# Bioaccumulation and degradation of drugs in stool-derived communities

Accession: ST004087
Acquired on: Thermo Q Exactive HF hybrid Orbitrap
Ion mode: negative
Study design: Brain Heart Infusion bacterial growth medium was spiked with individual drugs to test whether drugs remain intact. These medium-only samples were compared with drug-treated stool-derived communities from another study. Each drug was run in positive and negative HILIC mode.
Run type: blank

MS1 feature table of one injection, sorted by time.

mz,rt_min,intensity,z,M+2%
269.2124,0.40,7.8e5,-,-
325.2386,0.40,7.0e5,-,-
353.2700,0.40,3.7e5,-,-
339.2542,0.40,3.5e5,-,-
502.2236,0.40,3.3e5,-,-
397.3326,0.40,3.2e5,-,-
413.3276,0.40,2.6e5,-,-
255.1966,0.41,1.4e6,-,-
283.1916,0.41,1.4e6,-,-
253.1446,0.41,1.2e6,-,-
375.2754,0.41,1.0e6,1,-
299.2592,0.41,8.4e5,-,-
311.2230,0.41,8.2e5,-,-
383.2806,0.41,6.5e5,-,-
297.2072,0.41,6.2e5,-,-
355.2856,0.41,5.6e5,-,-
417.2861,0.41,4.8e5,-,-
271.2280,0.41,4.6e5,-,-
325.2022,0.41,4.4e5,-,-
425.3278,0.41,3.9e5,-,-
411.3482,0.41,3.6e5,-,-
327.2178,0.41,3.6e5,-,-
367.2489,0.41,3.1e5,-,-
355.2492,0.41,2.9e5,-,-
667.5340,0.41,2.8e5,-,-
313.2749,0.41,2.8e5,-,-
369.2649,0.41,2.8e5,-,-
127.0393,0.41,2.8e6,-,-
213.1493,0.41,1.4e6,-,-
241.1445,0.41,1.3e6,-,-
239.0924,0.41,1.1e6,-,-
341.2335,0.41,7.8e5,-,-
319.1400,0.41,7.8e5,-,-
313.2386,0.41,7.7e5,-,-
269.1760,0.41,7.2e5,-,-
293.1760,0.41,7.2e5,-,-
185.0451,0.41,6.5e5,-,-
359.1715,0.41,5.7e5,-,-
255.1603,0.41,5.7e5,-,-
327.2543,0.41,5.6e5,-,-
